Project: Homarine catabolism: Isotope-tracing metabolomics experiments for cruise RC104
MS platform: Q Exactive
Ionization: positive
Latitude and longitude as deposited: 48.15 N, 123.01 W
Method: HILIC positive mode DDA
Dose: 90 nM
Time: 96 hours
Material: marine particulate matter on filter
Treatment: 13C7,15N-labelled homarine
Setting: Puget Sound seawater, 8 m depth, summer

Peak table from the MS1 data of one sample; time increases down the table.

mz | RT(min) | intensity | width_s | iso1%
251.9151 | 14.69 | 2.0e4 | 26 | -
205.0010 | 14.69 | 1.9e4 | 34 | -
153.9569 | 14.69 | 1.9e4 | 30 | -
585.8742 | 14.69 | 1.7e4 | 10 | -
180.0727 | 14.69 | 1.7e4 | 31 | -
164.1280 | 14.69 | 1.2e4 | 19 | -
237.9883 | 14.69 | 8.8e3 | 13 | -
177.9478 | 14.71 | 3.7e4 | 40 | -
139.9787 | 14.71 | 1.1e4 | 16 | -
396.9132 | 14.74 | 2.7e4 | 78 | -
461.9271 | 14.74 | 1.1e4 | 41 | -
195.9585 | 14.76 | 1.8e4 | 26 | -
279.1586 | 14.76 | 1.5e4 | 28 | -
297.0562 | 14.76 | 1.2e4 | 20 | -
142.0035 | 14.76 | 1.1e4 | 36 | -
142.0476 | 14.76 | 9.7e3 | 5 | -
355.3677 | 14.76 | 9.3e3 | 25 | -
123.0553 | 14.76 | 8.8e3 | 28 | -
165.0638 | 14.78 | 2.5e4 | 8 | -
161.0959 | 14.78 | 2.0e4 | 39 | -
400.9113 | 14.78 | 1.9e4 | 81 | -
143.0035 | 14.78 | 1.1e4 | 71 | -
83.5363 | 14.78 | 1.1e4 | 39 | -
384.9337 | 14.80 | 3.5e4 | 102 | -
486.8578 | 14.80 | 1.0e4 | 38 | -
513.8914 | 14.82 | 8.2e3 | 8 | -
262.0049 | 14.82 | 7.8e3 | 8 | -
149.0637 | 14.84 | 1.3e4 | 67 | -
313.1428 | 14.84 | 1.3e4 | 47 | -
95.0495 | 14.87 | 5.8e4 | 33 | -
159.0168 | 14.87 | 1.3e4 | 36 | -
266.9764 | 14.87 | 8.4e3 | 16 | -
104.0494 | 14.87 | 8.0e3 | 10 | -
240.1421 | 14.92 | 8.6e3 | 18 | -
262.0501 | 14.94 | 1.1e4 | 27 | -
143.1541 | 14.94 | 1.0e4 | 69 | -
186.0358 | 14.94 | 7.9e3 | 87 | -
132.1019 | 14.96 | 1.2e4 | 107 | -
243.2064 | 14.96 | 9.2e3 | 18 | -
140.9970 | 14.98 | 5.1e4 | 53 | -
182.0331 | 15.01 | 5.0e4 | 34 | -
158.1650 | 15.01 | 1.1e4 | 42 | -
392.2870 | 15.01 | 1.1e4 | 78 | -
181.1625 | 15.01 | 9.7e3 | 28 | -
141.0062 | 15.03 | 2.6e4 | 46 | -
294.6637 | 15.03 | 1.3e4 | 19 | -
268.9922 | 15.03 | 9.2e3 | 61 | -
229.1988 | 15.03 | 7.8e3 | 10 | -
700.8688 | 15.05 | 1.1e4 | 21 | -
215.0806 | 15.08 | 7.0e4 | 13 | -
284.1964 | 15.08 | 2.0e4 | 27 | -
270.1478 | 15.08 | 1.9e4 | 13 | -
198.0107 | 15.08 | 1.2e4 | 9 | -
189.0902 | 15.08 | 7.7e3 | 17 | -
179.0636 | 15.08 | 7.7e3 | 125 | -
230.6346 | 15.10 | 1.0e4 | 9 | -
158.9859 | 15.10 | 8.5e3 | 49 | -
352.2589 | 15.12 | 1.2e4 | 20 | -
204.0004 | 15.12 | 1.2e4 | 27 | -
396.3942 | 15.12 | 9.4e3 | 94 | -
379.9374 | 15.15 | 1.6e4 | 96 | -
516.8500 | 15.15 | 9.1e3 | 29 | -
126.0349 | 15.17 | 8.8e3 | 102 | -
95.0859 | 15.17 | 8.4e3 | 23 | -
458.8599 | 15.20 | 1.1e4 | 29 | -
183.1602 | 15.20 | 8.2e3 | 27 | -
165.0638 | 15.22 | 3.9e4 | 148 | -
322.9460 | 15.25 | 2.6e4 | 78 | -
260.9874 | 15.25 | 1.0e4 | 45 | -
179.0538 | 15.27 | 1.1e4 | 73 | -
327.9930 | 15.29 | 8.3e3 | 101 | -
95.0495 | 15.32 | 5.2e4 | 13 | -
348.9669 | 15.34 | 4.2e4 | 180 | -
204.9947 | 15.34 | 3.7e4 | 10 | -
141.0063 | 15.34 | 1.9e4 | 13 | -
363.9598 | 15.39 | 1.4e4 | 97 | -
297.8970 | 15.39 | 1.2e4 | 69 | -
224.0364 | 15.39 | 7.9e3 | 91 | -
225.9796 | 15.41 | 1.1e4 | 93 | -
303.9015 | 15.41 | 8.9e3 | 86 | -
281.9195 | 15.44 | 1.5e4 | 45 | -
167.0613 | 15.44 | 9.3e3 | 33 | -
159.0169 | 15.46 | 9.5e3 | 36 | -
350.9643 | 15.48 | 1.5e4 | 116 | -
204.9948 | 15.51 | 3.2e4 | 63 | -
142.9384 | 15.51 | 2.0e4 | 90 | -
141.0062 | 15.51 | 1.9e4 | 6 | -
442.8828 | 15.51 | 1.6e4 | 49 | -
81.5210 | 15.51 | 1.2e4 | 16 | -
304.9770 | 15.51 | 1.1e4 | 137 | -
252.1438 | 15.51 | 8.6e3 | 99 | -
226.9765 | 15.56 | 1.3e4 | 66 | -
183.0781 | 15.60 | 8.2e3 | 34 | -
123.0551 | 15.60 | 8.2e3 | 43 | -
95.0495 | 15.63 | 5.1e4 | 16 | -
140.9969 | 15.63 | 4.6e4 | 9 | -
258.9543 | 15.63 | 2.8e4 | 170 | -
141.0062 | 15.63 | 1.9e4 | 11 | -
338.9236 | 15.63 | 1.4e4 | 81 | -
142.0479 | 15.63 | 1.2e4 | 55 | -
195.0249 | 15.65 | 3.3e4 | 60 | -
203.1501 | 15.65 | 2.3e4 | 36 | -
123.3942 | 15.65 | 8.4e3 | 56 | -
419.9171 | 15.65 | 8.0e3 | 33 | -
341.9937 | 15.67 | 7.8e3 | 34 | -
349.9677 | 15.70 | 1.3e4 | 89 | -
299.9808 | 15.72 | 3.7e4 | 168 | -
242.9768 | 15.72 | 2.0e4 | 159 | -
187.1262 | 15.72 | 7.8e3 | 165 | -
284.0032 | 15.75 | 3.4e4 | 142 | -
385.9345 | 15.75 | 1.2e4 | 84 | -
156.9840 | 15.75 | 7.9e3 | 37 | -
112.0507 | 15.77 | 1.3e4 | 212 | -
240.9563 | 15.80 | 2.5e4 | 139 | -
468.9036 | 15.80 | 1.2e4 | 42 | -
103.0869 | 15.80 | 1.0e4 | 115 | -
122.6880 | 15.82 | 8.9e3 | 60 | -
364.9444 | 15.84 | 1.8e4 | 109 | -
315.9583 | 15.84 | 9.8e3 | 137 | -
109.1014 | 15.84 | 8.0e3 | 56 | -
272.1423 | 15.87 | 1.9e4 | 102 | -
142.0033 | 15.87 | 7.8e3 | 26 | -
283.9699 | 15.89 | 8.9e3 | 79 | -
224.9788 | 15.91 | 7.6e4 | 184 | -
73.5323 | 15.91 | 3.2e4 | 85 | -
298.9468 | 15.91 | 2.1e4 | 186 | -
159.0167 | 15.91 | 7.9e3 | 10 | -
406.9156 | 15.94 | 1.1e4 | 62 | -
223.9448 | 15.98 | 1.9e4 | 130 | -
115.0602 | 15.98 | 1.2e4 | 13 | -
105.0742 | 16.06 | 8.7e3 | 103 | -
165.1465 | 16.06 | 8.5e3 | 77 | -
123.0552 | 16.06 | 8.5e3 | 16 | -
343.9706 | 16.06 | 8.4e3 | 130 | -
141.0063 | 16.08 | 1.5e4 | 15 | -
91.0295 | 16.13 | 2.3e4 | 215 | -
205.1545 | 16.15 | 7.9e3 | 23 | -
95.0495 | 16.18 | 6.3e4 | 33 | -
274.9318 | 16.18 | 1.2e4 | 20 | -
241.9428 | 16.18 | 1.1e4 | 73 | -
284.9666 | 16.21 | 1.0e4 | 190 | -
111.5410 | 16.21 | 8.6e3 | 27 | -
245.0238 | 16.23 | 2.0e4 | 20 | -
286.0006 | 16.23 | 1.0e4 | 49 | -
357.9712 | 16.25 | 1.3e4 | 97 | -
141.0062 | 16.27 | 1.5e4 | 10 | -
341.9938 | 16.30 | 8.5e3 | 84 | -
141.0220 | 16.30 | 7.8e3 | 99 | -
150.0266 | 16.32 | 7.7e3 | 29 | -
95.0495 | 16.35 | 6.6e4 | 19 | -
282.9692 | 16.40 | 3.0e4 | 187 | -
344.9154 | 16.42 | 1.2e4 | 83 | -
257.9202 | 16.44 | 1.6e4 | 147 | -
256.1652 | 16.46 | 1.3e4 | 59 | -
142.0479 | 16.49 | 1.5e4 | 52 | -
141.0062 | 16.49 | 1.3e4 | 7 | -
117.1136 | 16.49 | 8.4e3 | 85 | -
300.9736 | 16.49 | 8.3e3 | 130 | -
123.0552 | 16.51 | 8.8e3 | 34 | -
168.0501 | 16.56 | 7.9e3 | 140 | -
116.0708 | 16.63 | 6.1e4 | 32 | -
115.0867 | 16.63 | 1.6e4 | 29 | -
141.0063 | 16.63 | 1.4e4 | 13 | -
114.0551 | 16.63 | 7.9e3 | 46 | -
95.0495 | 16.65 | 6.9e4 | 13 | -
189.1596 | 16.70 | 3.2e4 | 34 | -
245.0238 | 16.70 | 2.0e4 | 25 | -
133.0971 | 16.73 | 7.9e4 | 27 | -
99.9709 | 16.73 | 8.8e3 | 87 | -
142.0479 | 16.78 | 1.1e4 | 21 | -
123.3942 | 16.78 | 8.8e3 | 70 | -
166.0717 | 16.82 | 2.5e4 | 9 | -
89.0602 | 16.85 | 9.0e3 | 166 | -
220.6467 | 16.87 | 1.8e4 | 36 | -
201.9725 | 16.90 | 8.2e3 | 32 | -
170.0963 | 16.90 | 7.9e3 | 16 | -
95.0495 | 16.92 | 7.8e4 | 14 | -
473.9631 | 16.92 | 1.0e4 | 115 | -
106.0528 | 16.92 | 8.4e3 | 90 | -
123.0315 | 17.04 | 2.4e4 | 30 | -
214.0691 | 17.04 | 1.3e4 | 39 | -
142.0479 | 17.06 | 1.2e4 | 26 | -
158.9860 | 17.06 | 8.5e3 | 150 | -
163.0752 | 17.09 | 8.8e3 | 124 | -
215.0890 | 17.13 | 2.6e4 | 107 | -
186.1851 | 17.13 | 1.0e4 | 202 | -
160.0227 | 17.15 | 1.1e4 | 56 | -
281.9352 | 17.18 | 1.4e4 | 119 | -
68.0501 | 17.18 | 9.0e3 | 213 | -
164.0797 | 17.20 | 1.0e4 | 22 | -
193.1334 | 17.20 | 7.8e3 | 69 | -
200.0341 | 17.23 | 7.7e3 | 14 | -
141.0063 | 17.25 | 1.3e4 | 20 | -
203.0064 | 17.30 | 4.7e4 | 251 | -
114.9555 | 17.32 | 1.2e4 | 77 | -
139.0279 | 17.32 | 9.6e3 | 39 | -
205.0040 | 17.32 | 9.2e3 | 89 | -
132.9658 | 17.32 | 9.0e3 | 64 | -
83.5364 | 17.35 | 1.3e4 | 84 | -
206.9338 | 17.35 | 8.8e3 | 71 | -
315.9583 | 17.35 | 8.0e3 | 26 | -
156.9824 | 17.42 | 2.0e4 | 104 | -
98.9887 | 17.42 | 8.8e3 | 100 | -
111.5410 | 17.42 | 8.5e3 | 32 | -
86.0799 | 17.42 | 7.8e3 | 57 | -
123.0316 | 17.47 | 2.3e4 | 21 | -
198.0100 | 17.51 | 2.6e4 | 12 | -
218.9839 | 17.51 | 1.8e4 | 199 | -
125.0470 | 17.54 | 8.3e3 | 9 | -
274.9318 | 17.54 | 8.0e3 | 36 | -
164.0530 | 17.56 | 1.1e4 | 43 | -
160.0123 | 17.56 | 1.1e4 | 68 | -
139.0071 | 17.56 | 8.7e3 | 43 | -
286.0006 | 17.59 | 8.4e3 | 31 | -
95.0495 | 17.61 | 7.9e4 | 14 | -
161.1283 | 17.64 | 9.4e3 | 24 | -
91.5428 | 17.66 | 1.2e4 | 20 | -
142.0034 | 17.66 | 8.4e3 | 94 | -
203.9554 | 17.66 | 8.0e3 | 49 | -
139.0282 | 17.68 | 9.1e3 | 11 | -
102.0222 | 17.70 | 4.0e4 | 123 | -
130.9328 | 17.70 | 3.0e4 | 77 | -
164.0802 | 17.70 | 9.9e3 | 10 | -
158.0147 | 17.75 | 2.3e4 | 120 | -
115.0601 | 17.77 | 1.2e4 | 23 | -
117.0660 | 17.77 | 7.8e3 | 56 | -
95.0495 | 17.85 | 7.2e4 | 16 | -
187.1262 | 17.85 | 1.1e4 | 136 | -
368.9572 | 17.85 | 9.7e3 | 44 | -
142.0479 | 17.87 | 1.3e4 | 43 | -
138.0273 | 17.89 | 1.8e4 | 113 | -
473.9630 | 17.89 | 8.5e3 | 64 | -
348.9762 | 17.89 | 8.1e3 | 40 | -
223.0499 | 17.92 | 1.3e4 | 74 | -
142.1225 | 17.92 | 8.4e3 | 152 | -
184.0371 | 17.94 | 1.3e4 | 29 | -
141.0062 | 17.94 | 1.0e4 | 31 | -
228.1955 | 17.99 | 5.1e4 | 602 | -
154.0442 | 17.99 | 4.2e4 | 718 | -
105.0426 | 17.99 | 3.2e4 | 67 | -
138.0548 | 17.99 | 8.3e3 | 113 | -
274.2736 | 18.06 | 1.2e4 | 86 | -
175.1228 | 18.06 | 8.4e3 | 60 | -
167.0612 | 18.11 | 9.3e3 | 110 | -
123.3943 | 18.13 | 8.5e3 | 50 | -
161.9987 | 18.15 | 8.2e3 | 40 | -
95.0495 | 18.18 | 7.6e4 | 14 | 7
154.0048 | 18.18 | 9.7e3 | 31 | -
143.1542 | 18.18 | 7.9e3 | 30 | -
144.9820 | 18.20 | 8.2e4 | 422 | -
212.9857 | 18.20 | 3.6e4 | 310 | -
226.1799 | 18.20 | 9.5e3 | 34 | -
86.0798 | 18.20 | 9.0e3 | 36 | -
330.9748 | 18.20 | 8.7e3 | 35 | -
204.0072 | 18.23 | 8.2e3 | 106 | -
244.1904 | 18.23 | 8.2e3 | 93 | -
186.0358 | 18.28 | 8.3e3 | 124 | -
558.9169 | 18.28 | 8.3e3 | 23 | -
141.1133 | 18.30 | 8.0e3 | 26 | -
203.9932 | 18.32 | 9.2e3 | 53 | -
290.2685 | 18.32 | 8.8e3 | 43 | -
142.0479 | 18.34 | 1.3e4 | 19 | -
234.1850 | 18.34 | 9.2e3 | 166 | -
201.9725 | 18.34 | 8.9e3 | 58 | -
141.0063 | 18.37 | 1.1e4 | 9 | -
319.1144 | 18.37 | 1.0e4 | 63 | -
131.1178 | 18.37 | 7.9e3 | 64 | -
234.1333 | 18.39 | 8.3e3 | 51 | -
143.0106 | 18.42 | 7.6e4 | 239 | -
166.0708 | 18.42 | 4.7e4 | 259 | -
179.0102 | 18.42 | 8.9e3 | 54 | -
165.0638 | 18.44 | 4.9e4 | 120 | -
167.0676 | 18.44 | 4.9e4 | 353 | -
179.0537 | 18.44 | 1.7e4 | 44 | -
125.1073 | 18.44 | 1.2e4 | 96 | -
163.5243 | 18.44 | 7.8e3 | 29 | -
96.0811 | 18.46 | 2.1e4 | 443 | -
122.6880 | 18.46 | 9.0e3 | 63 | -
123.3942 | 18.46 | 8.5e3 | 34 | -
406.9162 | 18.49 | 8.8e3 | 45 | -
210.1086 | 18.49 | 8.6e3 | 40 | -
170.0681 | 18.54 | 1.6e4 | 29 | -
130.0862 | 18.56 | 6.2e4 | 49 | -
181.1625 | 18.56 | 8.9e3 | 165 | -
224.0364 | 18.58 | 9.5e3 | 99 | -
142.0479 | 18.61 | 1.3e4 | 29 | -
84.0813 | 18.63 | 8.1e4 | 46 | 10
128.0706 | 18.65 | 2.5e4 | 52 | -
99.0920 | 18.70 | 1.1e4 | 63 | -
251.1349 | 18.70 | 1.1e4 | 40 | -
141.0062 | 18.73 | 9.5e3 | 20 | -
358.2006 | 18.75 | 9.3e3 | 73 | -
168.0501 | 18.75 | 8.3e3 | 213 | -
123.0489 | 18.78 | 1.9e4 | 13 | -
198.0090 | 18.80 | 3.6e4 | 89 | -
117.1024 | 18.80 | 8.3e3 | 164 | -
117.0660 | 18.82 | 8.4e3 | 62 | -
225.0204 | 18.85 | 5.8e4 | 199 | -
114.1108 | 18.85 | 1.2e4 | 116 | -
201.0011 | 18.85 | 1.1e4 | 62 | -
147.0076 | 18.85 | 8.6e3 | 130 | -
348.9763 | 18.85 | 8.0e3 | 53 | -
141.0061 | 18.87 | 8.2e3 | 7 | -
240.1421 | 18.90 | 8.0e3 | 9 | -
148.1119 | 18.92 | 1.3e4 | 49 | -
226.1587 | 18.92 | 9.1e3 | 62 | -
185.0258 | 18.92 | 8.8e3 | 189 | -
142.0035 | 18.95 | 8.4e3 | 25 | -
141.0062 | 19.02 | 9.0e3 | 11 | -
383.3990 | 19.07 | 2.2e4 | 132 | -
142.0476 | 19.07 | 1.0e4 | 7 | -
127.0866 | 19.07 | 9.4e3 | 204 | -
163.0752 | 19.07 | 8.8e3 | 112 | -
122.6880 | 19.09 | 8.6e3 | 24 | -
87.0557 | 19.09 | 7.7e3 | 20 | -
246.0209 | 19.13 | 8.0e3 | 6 | -
112.0952 | 19.21 | 8.5e3 | 32 | -
199.1691 | 19.23 | 9.7e3 | 259 | -
178.1225 | 19.26 | 9.6e3 | 95 | -
68.0501 | 19.26 | 8.5e3 | 44 | -
236.1075 | 19.28 | 8.3e3 | 21 | -
112.0871 | 19.30 | 1.8e4 | 49 | -
247.1649 | 19.30 | 1.5e4 | 76 | -
229.1988 | 19.30 | 8.7e3 | 342 | -
186.0358 | 19.35 | 8.8e3 | 31 | -
123.0552 | 19.38 | 1.2e4 | 37 | -
131.0815 | 19.38 | 9.0e3 | 58 | -
111.5410 | 19.38 | 7.8e3 | 16 | -
99.5314 | 19.42 | 2.0e4 | 63 | -
136.9497 | 19.42 | 8.6e3 | 66 | -
142.0479 | 19.44 | 1.4e4 | 39 | -
219.1085 | 19.47 | 1.3e4 | 46 | -
242.0194 | 19.47 | 9.4e3 | 53 | -
205.0040 | 19.47 | 7.7e3 | 18 | -
176.1221 | 19.49 | 4.4e4 | 50 | -
165.0638 | 19.49 | 3.4e4 | 14 | -
238.1146 | 19.49 | 1.8e4 | 39 | -
145.1082 | 19.49 | 1.6e4 | 63 | -
243.2064 | 19.49 | 8.0e3 | 102 | -
146.0922 | 19.49 | 7.8e3 | 19 | -
130.0975 | 19.51 | 5.3e4 | 53 | -
439.9936 | 19.51 | 7.7e3 | 37 | -
127.0978 | 19.54 | 8.2e4 | 51 | -
158.0923 | 19.54 | 7.8e3 | 41 | -
176.1158 | 19.56 | 2.7e4 | 46 | -
141.0063 | 19.56 | 1.1e4 | 41 | -
114.0551 | 19.61 | 8.0e3 | 98 | -
156.0766 | 19.64 | 2.4e4 | 223 | -
173.1032 | 19.64 | 1.1e4 | 57 | -
81.5211 | 19.64 | 9.4e3 | 82 | -
200.0341 | 19.64 | 8.7e3 | 154 | -
276.9743 | 19.64 | 8.2e3 | 20 | -
129.1135 | 19.66 | 2.2e4 | 40 | -
397.9705 | 19.66 | 1.0e4 | 65 | -
105.0742 | 19.66 | 9.9e3 | 206 | -
252.1438 | 19.66 | 9.3e3 | 173 | -
358.2006 | 19.66 | 8.0e3 | 23 | -
117.1023 | 19.68 | 9.5e3 | 36 | -
172.9582 | 19.71 | 8.4e3 | 62 | -
219.9706 | 19.71 | 8.3e3 | 24 | -
86.0799 | 19.71 | 8.0e3 | 99 | -
161.0500 | 19.71 | 7.8e3 | 26 | -
198.0090 | 19.73 | 3.3e4 | 25 | -
158.1538 | 19.73 | 1.1e4 | 79 | -
392.2869 | 19.75 | 1.5e4 | 17 | -
110.0603 | 19.75 | 9.6e3 | 113 | -
438.9971 | 19.78 | 8.9e3 | 16 | -
245.0241 | 19.80 | 8.7e3 | 11 | -
73.5323 | 19.83 | 3.2e4 | 205 | -
91.0547 | 19.85 | 1.1e4 | 46 | -
95.0188 | 19.85 | 1.0e4 | 287 | -
167.0613 | 19.88 | 8.3e3 | 33 | -
149.0232 | 19.90 | 7.7e4 | 648 | -
188.9231 | 19.90 | 8.5e3 | 52 | -
196.9750 | 19.90 | 8.2e3 | 96 | -
257.1526 | 19.95 | 1.1e4 | 59 | -
194.0844 | 19.97 | 4.4e4 | 12 | -
83.5364 | 19.97 | 1.3e4 | 32 | -
517.8906 | 19.97 | 1.2e4 | 73 | -
468.9043 | 19.99 | 8.7e3 | 16 | -
82.5376 | 20.04 | 7.4e4 | 126 | -
101.1076 | 20.04 | 9.7e3 | 197 | -
224.0364 | 20.04 | 9.4e3 | 20 | -
205.0040 | 20.04 | 7.7e3 | 43 | -
156.9824 | 20.07 | 2.1e4 | 56 | -
99.9709 | 20.07 | 1.0e4 | 75 | -
226.0529 | 20.07 | 9.4e3 | 49 | -
439.9935 | 20.07 | 7.8e3 | 9 | -
165.0637 | 20.12 | 3.9e4 | 7 | -
239.9638 | 20.12 | 2.5e4 | 216 | -
123.0552 | 20.14 | 7.9e3 | 64 | -
89.0602 | 20.16 | 1.1e4 | 132 | -
165.0637 | 20.19 | 3.8e4 | 9 | -
396.0926 | 20.19 | 1.5e4 | 25 | -
186.0358 | 20.19 | 8.9e3 | 27 | -
194.0844 | 20.24 | 4.9e4 | 64 | -
175.9897 | 20.26 | 8.3e3 | 14 | -
362.9269 | 20.29 | 7.9e3 | 107 | -
198.0090 | 20.31 | 3.1e4 | 25 | -
219.9891 | 20.31 | 2.0e4 | 183 | -
